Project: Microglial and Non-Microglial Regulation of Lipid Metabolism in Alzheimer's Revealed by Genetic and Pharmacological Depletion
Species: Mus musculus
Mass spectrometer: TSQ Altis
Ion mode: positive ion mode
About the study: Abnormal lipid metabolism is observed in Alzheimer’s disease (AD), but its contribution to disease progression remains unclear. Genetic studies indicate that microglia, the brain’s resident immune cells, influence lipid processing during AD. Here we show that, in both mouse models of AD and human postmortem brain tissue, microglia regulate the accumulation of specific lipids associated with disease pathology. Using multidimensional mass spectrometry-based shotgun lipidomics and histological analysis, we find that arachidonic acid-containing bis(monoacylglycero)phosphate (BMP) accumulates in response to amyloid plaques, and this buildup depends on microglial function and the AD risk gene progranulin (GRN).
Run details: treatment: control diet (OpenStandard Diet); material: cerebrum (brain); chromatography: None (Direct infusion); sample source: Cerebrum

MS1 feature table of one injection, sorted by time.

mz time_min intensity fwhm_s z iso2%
920.1 0.55 9.9e4 14 - -
917.9 0.55 9.6e4 14 - -
635.0 0.55 9.6e4 14 - -
664.9 0.55 9.2e4 11 - -
557.1 0.55 8.3e4 13 - -
653.0 0.57 1.2e5 23 - -
563.2 0.57 1.2e5 12 - -
559.3 0.57 1.1e5 10 - -
582.6 0.57 1.0e5 8 - -
546.5 0.57 9.6e4 9 - -
726.0 0.57 9.1e4 12 - -
558.4 0.57 8.6e4 11 - -
897.1 0.57 8.4e4 7 - -
552.8 0.57 8.4e4 14 - -
961.1 0.57 7.3e4 8 - -
555.8 0.57 7.3e4 7 - -
926.6 0.57 6.7e4 18 - -
599.3 0.58 1.1e5 14 - -
561.5 0.58 1.0e5 14 - -
553.3 0.58 1.0e5 7 - -
877.3 0.58 9.0e4 13 - -
837.2 0.60 9.2e4 11 - -
636.8 0.60 9.1e4 7 1 -
727.9 0.60 8.8e4 25 - -
717.1 0.60 8.5e4 7 - -
664.0 0.60 7.9e4 7 - -
570.5 0.62 9.7e4 21 - -
699.0 0.62 9.4e4 7 - -
917.3 0.62 9.0e4 10 - -
642.3 0.62 8.6e4 17 - -
715.8 0.62 8.4e4 16 - -
890.3 0.62 8.2e4 8 - -
509.4 0.62 8.2e4 16 - -
998.3 0.62 7.6e4 14 - -
613.7 0.62 7.2e4 11 - -
567.7 0.63 1.1e5 15 - -
643.3 0.63 1.1e5 8 - -
645.1 0.63 1.1e5 5 - -
551.0 0.63 9.0e4 11 - -
902.7 0.63 8.7e4 7 - -
686.0 0.63 8.5e4 23 - -
576.7 0.63 8.5e4 19 - -
703.9 0.63 8.3e4 10 - -
720.8 0.63 7.5e4 5 - -
706.9 0.63 7.4e4 20 - -
865.9 0.63 7.3e4 14 - -
992.4 0.63 7.0e4 12 - -
945.6 0.63 6.6e4 12 - -
577.6 0.63 6.2e4 21 - -
518.8 0.63 6.0e4 11 - -
933.4 0.63 4.8e4 6 - -
934.1 0.65 8.7e4 18 - -
659.6 0.65 8.4e4 11 - -
944.0 0.65 8.4e4 9 - -
557.6 0.65 6.3e4 11 - -
520.5 0.65 5.5e4 9 - -
936.9 0.67 1.1e5 13 - -
858.5 0.67 1.0e5 15 - -
860.3 0.67 1.0e5 14 - -
549.1 0.67 8.3e4 20 - -
684.8 0.67 7.9e4 14 - -
564.0 0.67 6.4e4 10 - -
513.0 0.67 6.4e4 21 - -
963.5 0.68 8.1e4 19 - -
645.8 0.68 7.9e4 12 - -
637.1 0.68 6.7e4 9 - -
656.2 0.68 6.7e4 15 - -
640.1 0.68 6.5e4 10 - -
924.1 0.68 6.3e4 19 - -
911.4 0.68 6.2e4 13 - -
867.2 0.68 5.6e4 9 - -
535.7 0.68 5.3e4 16 - -
918.8 0.68 5.3e4 5 - -
960.5 0.68 4.8e4 10 - -
898.1 0.70 1.1e5 6 1 -
547.0 0.70 9.3e4 14 - -
545.9 0.70 8.8e4 12 - -
510.7 0.70 7.4e4 19 - -
597.7 0.70 7.4e4 16 - -
672.2 0.70 7.2e4 16 - -
557.9 0.70 7.0e4 15 - -
968.0 0.70 6.2e4 17 1 -
560.6 0.70 6.2e4 13 - -
558.8 0.70 5.9e4 13 - -
665.3 0.70 5.8e4 10 - -
585.9 0.70 5.6e4 19 - -
809.4 0.72 1.1e5 8 - -
549.8 0.72 6.9e4 11 - -
581.8 0.72 6.1e4 22 - -
983.2 0.72 5.2e4 6 - -
529.3 0.73 9.3e4 22 - -
887.2 0.73 7.4e4 18 - -
583.5 0.73 7.0e4 5 - -
615.0 0.73 5.8e4 17 - -
596.9 0.73 5.8e4 7 - -
585.3 0.75 9.1e4 9 - -
595.8 0.75 7.8e4 21 - -
586.3 0.75 6.4e4 15 - -
555.4 0.75 6.4e4 9 - -
943.3 0.75 6.2e4 14 - -
572.1 0.75 6.0e4 11 - -
578.4 0.75 4.9e4 8 - -
829.9 0.77 7.2e4 10 - -
714.3 0.77 6.1e4 11 - -
550.4 0.77 5.8e4 10 - -
980.4 0.77 5.0e4 7 - -
576.4 0.77 5.0e4 7 - -
541.7 0.77 4.8e4 18 - -
945.3 0.78 6.6e4 8 - -
531.9 0.78 5.7e4 14 - -
952.9 0.78 5.6e4 8 - -
720.6 0.78 5.3e4 11 - -
963.9 0.78 3.8e4 10 - -
661.2 0.80 1.0e5 7 - -
575.3 0.80 8.2e4 6 - -
595.3 0.80 6.9e4 12 - -
606.4 0.80 6.8e4 9 - -
688.9 0.80 6.6e4 9 - -
916.0 0.80 6.4e4 6 - -
895.0 0.80 6.1e4 8 - -
512.1 0.80 6.0e4 15 - -
592.6 0.80 5.8e4 17 - -
593.5 0.80 4.4e4 13 - -
511.5 0.80 4.2e4 12 - -
823.9 0.82 9.0e4 8 - -
970.0 0.82 8.0e4 7 - -
636.7 0.82 7.2e4 6 - -
671.8 0.82 6.1e4 12 - -
590.1 0.82 5.9e4 13 - -
577.9 0.82 5.5e4 5 - -
935.1 0.82 5.1e4 8 - -
560.2 0.82 4.8e4 14 - -
801.9 0.83 1.2e5 8 - -
574.4 0.83 8.2e4 17 - -
672.7 0.83 7.6e4 10 - -
594.8 0.83 7.6e4 5 - -
967.5 0.83 7.4e4 9 - -
575.9 0.83 6.9e4 12 - -
509.9 0.83 5.0e4 11 - -
837.8 0.85 9.4e4 7 - -
857.9 0.85 7.4e4 8 - -
909.9 0.85 6.2e4 9 - -
552.1 0.85 5.6e4 18 - -
563.4 0.85 5.4e4 11 - -
882.1 0.85 4.3e4 5 - -
925.3 0.85 4.2e4 8 - -
785.1 0.87 9.8e4 11 - -
578.7 0.87 7.2e4 11 - -
585.4 0.87 6.6e4 9 - -
579.7 0.87 5.6e4 18 - -
877.3 0.87 5.5e4 8 - -
887.8 0.87 4.7e4 5 - -
598.7 0.89 6.0e4 13 - -
542.9 0.89 5.5e4 7 - -
503.9 0.89 4.5e4 12 - -
555.8 0.89 3.5e4 11 - -
866.7 0.90 7.6e4 10 - -
569.3 0.90 6.2e4 8 - -
559.7 0.90 4.9e4 12 - -
588.1 0.90 4.7e4 9 - -
550.0 0.90 2.9e4 7 - -
730.1 0.92 5.8e4 6 - -
558.3 0.92 5.2e4 10 - -
544.2 0.92 5.0e4 15 - -
537.1 0.92 5.0e4 11 - -
584.8 0.92 4.7e4 10 - -
575.6 0.92 4.7e4 7 - -
521.9 0.92 4.3e4 6 - -
697.7 0.94 5.7e4 4 - -
562.9 0.94 5.6e4 7 - -
901.9 0.94 5.1e4 12 - -
510.1 0.94 5.1e4 5 - -
576.4 0.94 4.1e4 6 - -
531.4 0.94 4.0e4 6 - -
511.1 0.95 1.1e5 8 - -
915.3 0.95 5.7e4 7 - -
932.2 0.95 5.6e4 17 - -
517.6 0.95 5.2e4 11 - -
544.7 0.95 4.6e4 9 - -
533.7 0.95 4.1e4 8 - -
709.1 0.97 5.1e4 4 - -
522.8 0.97 4.3e4 6 - -
570.0 0.97 4.1e4 10 - -
580.5 0.97 3.9e4 4 - -
564.2 0.97 3.6e4 6 - -
703.6 0.99 6.0e4 15 - -
618.5 5.02 1.1e5 248 - -
883.0 5.02 1.1e5 248 - -
662.4 5.02 1.1e5 254 - -
991.6 5.02 1.1e5 246 - -
643.8 5.04 1.1e5 249 - -
720.4 5.04 1.0e5 254 - -
705.1 5.04 1.0e5 244 - -
852.0 5.04 1.0e5 244 - -
665.9 5.04 8.9e4 244 - -
626.1 5.04 7.2e4 249 - -
616.4 5.04 7.1e4 250 - -
956.8 5.05 1.2e5 8 - -
656.4 5.05 1.2e5 245 - -
630.5 5.05 1.2e5 266 - -
